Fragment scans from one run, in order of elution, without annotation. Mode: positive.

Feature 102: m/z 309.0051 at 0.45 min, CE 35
BEGIN PEAKS
174.9772 / 551;
176.0244 / 511;
202.0139 / 999;
203.0224 / 2335;
209.1698 / 850;
210.1529 / 1030;
244.0198 / 934;
245.0618 / 8730;
246.1366 / 1292;
265.9741 / 1078;
266.9577 / 2976;
280.0750 / 1193;
281.1173 / 10000
END PEAKS

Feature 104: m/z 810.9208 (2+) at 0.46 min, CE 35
BEGIN PEAKS
308.2366 / 401;
666.0122 / 1875;
680.1108 / 9312;
722.5707 / 2339;
727.7117 / 795;
736.2458 / 10000;
736.9465 / 8306;
788.0568 / 2854;
793.1601 / 1344;
794.0721 / 893;
801.6284 / 521;
994.3027 / 573;
995.3979 / 578;
1065.4735 / 1200;
1066.5186 / 571;
1164.5027 / 2668;
1165.4889 / 1572;
1166.6104 / 494;
1221.5591 / 993;
1222.5061 / 646
END PEAKS

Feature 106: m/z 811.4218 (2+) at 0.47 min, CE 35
BEGIN PEAKS
666.4004 / 1630;
679.8405 / 1313;
680.5267 / 4766;
722.8141 / 1281;
723.4464 / 501;
736.7654 / 10000;
737.4874 / 2600;
788.5080 / 2310;
793.5849 / 1002;
802.1783 / 472;
1065.5042 / 435;
1066.5051 / 683;
1164.4958 / 820;
1165.4929 / 2046;
1166.5081 / 620;
1222.4825 / 781
END PEAKS

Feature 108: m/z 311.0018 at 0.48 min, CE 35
BEGIN PEAKS
203.0152 / 572;
204.0354 / 724;
205.1037 / 1404;
209.1215 / 432;
210.1176 / 570;
245.0537 / 2891;
246.0681 / 869;
247.0639 / 5679;
247.9686 / 762;
268.0137 / 1378;
268.9466 / 2969;
281.9239 / 1027;
282.9365 / 10000
END PEAKS

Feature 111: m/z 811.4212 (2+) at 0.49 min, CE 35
BEGIN PEAKS
666.2823 / 992;
666.9362 / 400;
680.2606 / 3660;
680.9595 / 1246;
722.8648 / 956;
728.0871 / 479;
736.9134 / 10000;
737.8591 / 656;
788.5065 / 1525;
793.5969 / 958;
1065.7108 / 416;
1066.5103 / 630;
1164.5323 / 718;
1165.4946 / 1376;
1166.4712 / 473;
1222.5333 / 617
END PEAKS

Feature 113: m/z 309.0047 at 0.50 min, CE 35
BEGIN PEAKS
175.0450 / 500;
176.0685 / 426;
202.0168 / 921;
203.0061 / 2203;
209.0925 / 756;
210.0723 / 972;
244.0946 / 1089;
245.0247 / 9683;
246.1318 / 1680;
266.0429 / 1194;
266.9808 / 3279;
280.0346 / 1174;
281.0348 / 10000
END PEAKS

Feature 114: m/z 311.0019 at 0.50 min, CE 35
BEGIN PEAKS
178.0609 / 421;
203.0222 / 566;
204.0195 / 696;
204.9747 / 1311;
209.0885 / 573;
210.1296 / 717;
245.0587 / 2698;
246.1801 / 1156;
247.0823 / 5474;
248.1389 / 781;
267.9317 / 1344;
268.9375 / 3562;
282.2199 / 1509;
283.0453 / 10000
END PEAKS

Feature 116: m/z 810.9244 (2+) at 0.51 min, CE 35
BEGIN PEAKS
666.0489 / 1350;
680.0590 / 5010;
680.9806 / 565;
722.5364 / 1407;
727.6203 / 512;
736.5231 / 10000;
737.3793 / 918;
788.0720 / 1725;
793.5632 / 610;
994.4521 / 503;
1065.3965 / 663;
1164.4885 / 1940;
1165.5017 / 1002;
1221.4578 / 726;
1222.5066 / 480
END PEAKS

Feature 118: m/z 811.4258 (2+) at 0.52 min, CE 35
BEGIN PEAKS
666.3423 / 1320;
680.2610 / 3843;
680.9846 / 1230;
722.8182 / 1138;
736.9152 / 10000;
788.5353 / 1796;
793.6481 / 706;
1066.5054 / 600;
1164.4973 / 576;
1165.5277 / 1317;
1166.5258 / 460;
1222.5292 / 777
END PEAKS

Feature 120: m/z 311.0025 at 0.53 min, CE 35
BEGIN PEAKS
203.0078 / 727;
204.0353 / 792;
205.0633 / 1498;
209.1214 / 583;
210.1078 / 730;
245.0839 / 3323;
246.1408 / 1108;
247.0778 / 6074;
248.1386 / 918;
268.0300 / 1215;
268.9809 / 3262;
282.1792 / 1329;
283.0418 / 10000
END PEAKS

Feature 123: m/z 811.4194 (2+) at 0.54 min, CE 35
BEGIN PEAKS
666.2025 / 939;
667.0701 / 467;
680.2219 / 3665;
681.0037 / 1104;
722.7604 / 897;
728.0822 / 436;
736.9683 / 10000;
788.4619 / 1504;
793.2772 / 437;
793.9687 / 539;
802.1224 / 503;
1065.5011 / 430;
1066.4607 / 626;
1164.5820 / 773;
1165.5103 / 1411;
1166.4362 / 485;
1222.4720 / 515
END PEAKS

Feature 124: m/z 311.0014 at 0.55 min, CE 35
BEGIN PEAKS
203.1138 / 676;
204.0315 / 695;
205.0869 / 1371;
209.1167 / 609;
210.0686 / 898;
245.0797 / 3242;
246.1859 / 1222;
247.0601 / 6089;
248.1278 / 964;
268.0148 / 1340;
268.9613 / 3628;
282.0069 / 1172;
283.0432 / 10000
END PEAKS

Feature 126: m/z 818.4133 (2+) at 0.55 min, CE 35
BEGIN PEAKS
472.2317 / 876;
642.3644 / 647;
665.7939 / 1169;
666.5482 / 619;
679.9943 / 5630;
687.8171 / 833;
722.5874 / 1398;
736.4899 / 7021;
744.2911 / 1108;
745.1291 / 506;
777.9509 / 5083;
786.5976 / 10000;
801.0833 / 2003;
808.3519 / 523;
994.4353 / 990;
1065.4191 / 1670;
1066.4484 / 745;
1164.4644 / 4087;
1165.5374 / 1565;
1221.4805 / 1285;
1222.4641 / 610;
1358.4652 / 804
END PEAKS

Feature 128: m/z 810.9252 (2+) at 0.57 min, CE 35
BEGIN PEAKS
308.2771 / 480;
666.0247 / 2368;
680.0386 / 9307;
680.8925 / 834;
722.6387 / 2051;
727.2381 / 512;
728.0287 / 1085;
736.3375 / 10000;
737.0336 / 9062;
788.1233 / 3318;
793.1437 / 1277;
801.6834 / 751;
994.4470 / 774;
1065.3895 / 1281;
1066.5288 / 445;
1164.4825 / 3757;
1165.5072 / 2056;
1221.4874 / 1136;
1222.5209 / 595
END PEAKS

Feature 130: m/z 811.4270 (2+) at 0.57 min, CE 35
BEGIN PEAKS
666.3294 / 1023;
680.2327 / 4363;
680.9964 / 1516;
722.8335 / 859;
723.5583 / 406;
728.1251 / 435;
736.9247 / 10000;
737.9221 / 405;
788.4818 / 1792;
793.6941 / 557;
1066.4648 / 635;
1164.4136 / 666;
1165.4800 / 1589;
1222.5770 / 599
END PEAKS

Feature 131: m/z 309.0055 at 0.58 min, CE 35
BEGIN PEAKS
174.9547 / 447;
202.0311 / 912;
203.0491 / 1904;
209.1637 / 853;
210.1810 / 770;
244.1533 / 1293;
245.0715 / 9438;
246.0780 / 1180;
265.9764 / 1199;
266.9619 / 3076;
280.0195 / 1138;
281.0181 / 10000
END PEAKS

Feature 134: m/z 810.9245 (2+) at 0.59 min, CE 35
BEGIN PEAKS
308.3054 / 607;
666.0429 / 2166;
680.0396 / 9121;
680.9536 / 1129;
722.5569 / 2274;
723.5899 / 515;
727.3995 / 541;
728.3017 / 842;
736.3193 / 10000;
736.9603 / 8940;
788.1917 / 3311;
793.2907 / 1519;
801.4726 / 924;
994.4633 / 777;
1065.4542 / 1239;
1066.5433 / 614;
1164.5117 / 3069;
1165.4861 / 1830;
1221.4285 / 1143;
1222.5684 / 950
END PEAKS

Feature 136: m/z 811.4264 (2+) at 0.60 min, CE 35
BEGIN PEAKS
666.1641 / 1501;
680.2284 / 5972;
680.9091 / 1310;
722.8079 / 1683;
723.6156 / 476;
727.8723 / 632;
736.5871 / 3699;
737.2338 / 10000;
788.3537 / 2185;
789.1406 / 667;
793.5397 / 1667;
1066.4781 / 1005;
1164.6396 / 1051;
1165.5627 / 1984;
1166.5000 / 684;
1222.5432 / 803
END PEAKS

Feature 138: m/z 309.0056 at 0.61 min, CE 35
BEGIN PEAKS
176.1315 / 526;
202.0822 / 981;
203.0805 / 1849;
209.0351 / 734;
210.1856 / 648;
244.0691 / 1016;
245.1133 / 7583;
246.1121 / 1222;
266.0302 / 1461;
266.9757 / 3860;
280.1275 / 1133;
281.0261 / 10000
END PEAKS

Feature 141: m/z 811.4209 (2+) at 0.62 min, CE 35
BEGIN PEAKS
665.8514 / 594;
666.4975 / 1686;
680.2153 / 5889;
680.9513 / 1522;
723.0340 / 1378;
728.0737 / 684;
736.7303 / 10000;
737.4346 / 4634;
788.4811 / 2705;
793.7004 / 1246;
794.4897 / 674;
995.3975 / 595;
1065.3914 / 490;
1066.4615 / 997;
1164.6740 / 1279;
1165.5277 / 1995;
1166.5269 / 858;
1222.4131 / 832
END PEAKS

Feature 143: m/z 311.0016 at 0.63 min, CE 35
BEGIN PEAKS
203.0336 / 523;
204.0041 / 634;
205.0984 / 1389;
209.0675 / 432;
210.0774 / 529;
245.0538 / 2759;
246.1820 / 1135;
247.0419 / 5278;
248.0996 / 903;
267.9155 / 1086;
268.9979 / 3201;
282.8608 / 10000
END PEAKS

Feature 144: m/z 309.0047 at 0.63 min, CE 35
BEGIN PEAKS
175.0669 / 444;
176.1025 / 503;
202.0063 / 1141;
203.0529 / 1996;
209.1407 / 843;
210.1885 / 812;
244.1947 / 1399;
245.0498 / 8433;
246.1019 / 1166;
265.9374 / 1431;
266.9208 / 3530;
280.0079 / 1038;
281.0029 / 10000
END PEAKS

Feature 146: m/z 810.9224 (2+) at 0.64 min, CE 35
BEGIN PEAKS
665.9697 / 1855;
679.7841 / 3157;
680.4760 / 2761;
722.5333 / 1241;
727.9701 / 651;
736.5685 / 10000;
737.3849 / 916;
788.0886 / 1962;
793.5735 / 436;
994.4577 / 436;
1065.4717 / 927;
1164.5623 / 1604;
1165.4912 / 922;
1221.5812 / 825;
1222.5286 / 442
END PEAKS

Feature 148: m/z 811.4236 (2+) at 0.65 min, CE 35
BEGIN PEAKS
666.1902 / 1074;
679.7449 / 1151;
680.5093 / 5986;
681.3820 / 458;
722.7750 / 1145;
723.5143 / 536;
728.1160 / 767;
736.7754 / 10000;
737.4708 / 4036;
788.5380 / 2333;
793.6826 / 1296;
802.1026 / 617;
995.3874 / 612;
1065.6123 / 582;
1066.4248 / 839;
1164.6140 / 1151;
1165.5585 / 1897;
1166.4889 / 698;
1222.5356 / 847
END PEAKS

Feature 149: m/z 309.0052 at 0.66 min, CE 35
BEGIN PEAKS
175.0006 / 524;
175.9969 / 645;
202.0336 / 1049;
203.0080 / 2145;
209.1104 / 1100;
210.1237 / 964;
244.0820 / 978;
245.0689 / 9116;
246.1613 / 1295;
265.9101 / 1263;
266.9904 / 4126;
280.1076 / 1183;
281.0128 / 10000
END PEAKS

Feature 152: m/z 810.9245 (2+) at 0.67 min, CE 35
BEGIN PEAKS
308.2063 / 496;
666.0800 / 2255;
679.8918 / 5698;
680.4926 / 4004;
722.5443 / 2311;
727.8145 / 1074;
736.2977 / 10000;
736.9649 / 8569;
787.7933 / 2168;
788.4582 / 1635;
793.0556 / 876;
794.0086 / 751;
801.4359 / 427;
994.4278 / 800;
1065.3730 / 1301;
1066.3755 / 570;
1164.4604 / 2966;
1165.5103 / 1517;
1166.5547 / 554;
1221.4973 / 1237;
1222.5753 / 878
END PEAKS

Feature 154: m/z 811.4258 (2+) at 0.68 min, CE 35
BEGIN PEAKS
666.2421 / 1283;
666.9894 / 452;
680.2608 / 4749;
680.9902 / 1455;
722.9363 / 1401;
728.0292 / 625;
736.8161 / 10000;
737.5701 / 2554;
788.2615 / 1571;
788.9169 / 949;
793.7044 / 903;
1065.3806 / 450;
1066.3892 / 771;
1164.5085 / 1010;
1165.5374 / 1969;
1166.4958 / 699;
1222.5228 / 867
END PEAKS

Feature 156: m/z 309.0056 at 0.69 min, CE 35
BEGIN PEAKS
175.0724 / 477;
176.0788 / 522;
201.9978 / 1218;
202.9873 / 2318;
209.1264 / 823;
210.1324 / 862;
244.1868 / 1270;
245.0988 / 9043;
246.1047 / 1515;
265.9653 / 1149;
266.9414 / 3433;
280.1945 / 1492;
281.0580 / 10000
END PEAKS

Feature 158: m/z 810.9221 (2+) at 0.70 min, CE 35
BEGIN PEAKS
666.0715 / 1147;
680.0267 / 4377;
680.9926 / 641;
722.3360 / 625;
722.9749 / 916;
736.5524 / 10000;
737.4749 / 1068;
788.1198 / 1908;
793.1216 / 728;
994.4506 / 416;
1065.3971 / 554;
1164.4780 / 1722;
1165.5225 / 1098;
1221.5010 / 621
END PEAKS

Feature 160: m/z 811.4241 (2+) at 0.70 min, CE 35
BEGIN PEAKS
666.2129 / 1120;
666.9238 / 648;
680.2284 / 3801;
681.0081 / 1274;
722.9745 / 1853;
736.9130 / 10000;
737.9199 / 745;
788.5316 / 1577;
793.6716 / 911;
1065.4100 / 415;
1066.4730 / 562;
1164.4683 / 589;
1165.5140 / 1805;
1166.5222 / 476;
1222.5403 / 834
END PEAKS

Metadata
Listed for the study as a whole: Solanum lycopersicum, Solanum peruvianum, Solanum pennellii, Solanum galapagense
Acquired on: LTQ-FT (Thermo Fisher Scientific)
Sample: tissue: fruit; organism: Solanum lycopersicum; cultivar: Micro-Tom
Data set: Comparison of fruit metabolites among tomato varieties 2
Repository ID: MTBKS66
